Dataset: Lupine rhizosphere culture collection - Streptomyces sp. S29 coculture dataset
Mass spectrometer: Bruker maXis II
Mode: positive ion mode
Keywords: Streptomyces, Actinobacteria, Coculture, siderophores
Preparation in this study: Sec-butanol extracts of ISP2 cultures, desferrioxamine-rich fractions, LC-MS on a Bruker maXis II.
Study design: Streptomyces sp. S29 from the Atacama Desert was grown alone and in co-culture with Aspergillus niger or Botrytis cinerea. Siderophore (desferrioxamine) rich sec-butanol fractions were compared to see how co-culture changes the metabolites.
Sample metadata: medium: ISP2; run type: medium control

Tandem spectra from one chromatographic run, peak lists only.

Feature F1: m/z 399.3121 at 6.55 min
133.0702  4.3
239.1208  5.0
296.2605  100.0
297.2635  17.5

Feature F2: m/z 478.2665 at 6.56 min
285.1054  3.6
329.1633  4.1
390.1518  5.3
405.1732  6.2
420.2071  2.2
434.2090  47.6
435.2120  12.2
448.2220  3.9
449.2301  7.8
450.2327  3.0
478.2668  100.0

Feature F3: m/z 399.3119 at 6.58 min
133.0704  4.3
239.1211  4.4
296.2604  100.0
297.2638  19.2

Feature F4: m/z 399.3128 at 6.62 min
133.0707  6.1
239.1215  4.5
296.2606  100.0
297.2638  18.9
379.2617  4.2

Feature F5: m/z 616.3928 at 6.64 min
133.0706  50.8
141.1476  4.6
158.9458  6.3
177.0919  22.5
221.1127  8.3
309.1525  4.3
426.2879  8.0
459.2285  18.9
555.3447  4.3
599.3680  62.7
600.3716  22.1
601.3733  8.9
614.3724  6.9
616.3924  100.0

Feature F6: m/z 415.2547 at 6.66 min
95.0747  1.8
105.0581  1.3
107.0730  2.0
109.0897  1.7
110.0842  1.3
122.0838  0.9
133.0711  1.0
145.0849  1.1
162.1090  1.0
283.2304  1.2
396.3154  1.5
412.2545  1.0
413.2183  2.6
415.2555  100.0

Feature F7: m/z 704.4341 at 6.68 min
95.0748  3.2
117.0771  5.0
133.0705  16.6
158.9453  4.6
177.0924  5.7
229.1878  3.1
267.1387  3.2
267.2377  2.7
687.4123  27.2
688.4146  12.1
701.3067  3.9
702.3585  3.4
702.4436  2.6
704.4349  100.0

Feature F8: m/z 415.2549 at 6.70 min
107.0737  0.8
121.0870  0.6
133.0707  0.6
133.0850  0.6
394.2809  0.9
413.2168  1.1
415.2553  100.0

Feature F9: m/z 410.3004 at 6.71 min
97.0905  8.5
119.0712  8.5
133.0705  80.2
134.0738  6.8
151.0786  12.6
155.1606  10.4
177.0913  26.3
221.1147  8.0
239.1219  57.9
240.1225  9.3
243.2036  7.9
377.2262  7.6
393.2755  100.0
394.2787  30.1

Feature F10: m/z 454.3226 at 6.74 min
95.0747  8.6
107.0286  7.3
133.0708  66.8
155.1614  7.0
158.9457  9.2
177.0919  31.0
221.1129  11.8
243.2040  11.1
283.1424  50.5
284.1441  7.3
287.2270  9.2
437.2999  100.0
438.3063  9.2
454.3216  8.1

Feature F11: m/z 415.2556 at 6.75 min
105.0582  0.7
107.0292  0.6
107.0732  2.6
109.0884  0.9
110.0836  1.0
119.0714  0.9
123.1024  0.8
133.0710  0.8
149.1149  0.7
158.9468  0.6
177.0913  0.6
396.3154  1.0
413.2201  1.5
415.2554  100.0

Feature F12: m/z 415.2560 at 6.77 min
95.0741  0.7
105.0579  0.5
107.0742  0.6
109.0885  0.7
119.0726  0.6
135.1010  0.5
145.0847  0.7
394.2813  0.7
415.2555  100.0

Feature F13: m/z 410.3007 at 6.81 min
111.1037  5.1
133.0708  72.9
151.0786  10.3
155.1622  9.9
158.9458  4.5
177.0915  23.4
199.1818  6.7
221.1134  6.9
239.1213  54.0
240.1251  10.6
243.2036  6.1
341.0531  32.4
393.2755  100.0
394.2793  19.9

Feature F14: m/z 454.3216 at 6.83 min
133.0708  61.4
155.1622  10.3
158.9461  5.5
177.0919  29.9
199.1820  5.9
243.2041  13.8
283.1425  45.1
284.1456  5.5
287.2251  6.1
393.2772  6.1
437.2991  100.0
438.3018  26.4
450.2408  14.4
454.3214  7.1

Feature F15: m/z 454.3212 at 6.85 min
133.0705  59.4
155.1615  13.3
177.0913  36.5
199.1814  7.5
221.1141  7.3
243.2035  8.5
283.1427  43.2
397.2633  6.6
415.2733  20.8
416.2777  6.5
437.2982  100.0
438.3011  27.0
450.2398  18.9
454.3202  11.6

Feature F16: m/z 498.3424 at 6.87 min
133.0703  41.8
155.1614  10.2
158.9455  7.3
177.0912  25.4
221.1128  10.4
243.2039  10.9
287.2242  12.4
327.1636  27.3
481.3180  100.0
482.3214  31.3
494.2599  28.9
495.2637  9.6
496.2874  8.7
498.3432  23.9

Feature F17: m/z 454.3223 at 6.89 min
95.0743  12.1
119.0719  9.8
133.0706  63.2
177.0913  42.0
195.1002  10.5
243.2039  16.1
283.1419  50.6
415.2734  31.2
416.2759  12.3
433.2809  10.4
437.2982  100.0
438.3029  25.0
450.2389  11.3
454.3198  10.1

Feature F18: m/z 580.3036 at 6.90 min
118.0364  19.9
133.0703  10.9
136.0450  33.2
158.9452  6.3
177.0917  6.2
372.2686  6.8
400.2601  100.0
401.2640  17.4
418.2682  85.2
419.2728  23.9
559.3196  16.7
560.3254  6.8
576.3435  18.9
577.3489  6.2

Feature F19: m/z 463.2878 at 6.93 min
105.0584  6.6
131.0696  6.7
135.1015  9.0
145.0847  10.0
403.2751  31.9
404.2763  7.7
427.2704  8.9
427.3073  6.8
445.2798  24.8
445.3165  24.3
459.2761  100.0
460.2795  40.3
461.2781  7.7
463.2893  29.0

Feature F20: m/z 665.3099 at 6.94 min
95.0749  8.4
133.0712  7.9
203.0294  11.8
301.1068  12.5
445.3180  13.5
446.3185  11.7
463.2887  8.9
485.3033  12.7
503.2765  12.9
647.3387  14.1
661.3545  13.0
662.3557  7.3
663.3321  64.0
665.3123  100.0

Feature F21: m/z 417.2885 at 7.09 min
95.0748  21.2
105.0585  14.1
107.0735  18.9
109.0884  14.3
119.0717  13.1
121.0876  12.6
135.1007  25.6
261.2277  19.6
353.2803  15.2
371.2885  21.8
381.2695  11.6
399.2794  21.4
415.2551  100.0
417.2881  40.4

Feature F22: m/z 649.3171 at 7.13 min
133.0707  2.4
177.0918  0.9
203.0294  2.4
447.2954  0.8
448.2979  2.0
449.3069  0.8
469.2754  0.9
487.2833  14.2
488.2877  4.1
631.3104  0.7
633.3232  0.8
645.3221  0.9
647.3395  4.0
649.3179  100.0

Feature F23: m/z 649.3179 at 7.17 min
133.0700  2.7
177.0917  1.7
201.0149  1.3
203.0295  3.8
448.2986  1.2
468.3162  1.3
487.2834  11.6
488.2876  4.0
587.3251  1.8
645.3231  10.4
645.4270  1.1
646.3259  3.3
647.3389  12.1
649.3179  100.0

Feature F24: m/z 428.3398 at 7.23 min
95.0749  4.2
105.0582  3.4
107.0733  6.0
109.0889  3.8
119.0724  3.8
121.0873  2.9
122.0826  5.9
135.1001  3.8
149.1162  3.2
158.9453  10.5
355.0690  7.8
396.3177  17.3
397.3186  4.8
428.3397  100.0

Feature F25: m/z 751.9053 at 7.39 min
117.0779  12.9
131.0551  4.6
133.0708  48.6
177.0918  28.0
221.1129  9.8
257.2182  7.1
301.2397  6.7
740.9157  9.4
741.4183  6.8
743.3928  9.9
743.8954  10.5
749.4281  39.5
749.9298  32.5
751.9061  100.0

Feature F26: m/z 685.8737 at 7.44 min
117.0777  15.7
133.0708  74.3
177.0918  40.1
188.0817  11.0
221.1130  13.9
257.2179  10.4
333.1505  10.0
674.8840  10.1
677.3622  17.5
677.8626  14.7
683.3576  15.5
683.3965  25.6
683.8982  18.0
685.8740  100.0

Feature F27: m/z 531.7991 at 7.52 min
97.0904  8.1
117.0779  8.8
133.0707  100.0
144.0607  20.4
155.0812  11.2
166.0710  24.7
177.0917  34.1
188.0816  22.2
210.0921  16.7
221.1127  13.4
232.1027  8.3
333.1497  9.0
439.2014  7.5
523.2856  8.9

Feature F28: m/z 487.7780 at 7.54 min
111.1042  6.9
117.0775  14.2
124.0663  6.8
133.0707  100.0
144.0608  24.9
155.0813  11.5
166.0711  30.6
169.1754  9.3
177.0917  45.0
188.0818  24.1
210.0923  12.5
221.1129  12.1
333.1504  6.9
395.1810  8.5

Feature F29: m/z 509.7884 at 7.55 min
97.0904  9.0
133.0709  100.0
144.0603  29.2
155.0810  13.1
166.0711  20.7
169.1753  11.4
177.0919  51.7
188.0816  24.3
221.1128  18.3
311.0910  9.4
333.1502  9.1
417.1914  10.5
507.2705  45.7
508.2742  18.9

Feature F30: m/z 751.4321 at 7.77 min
133.0703  2.3
177.0916  1.0
425.1658  1.5
617.3316  0.5
647.3389  0.7
729.4538  1.3
730.4567  1.3
731.4571  0.7
746.4778  6.7
747.4803  5.8
748.4821  1.7
749.4543  3.2
751.4321  100.0
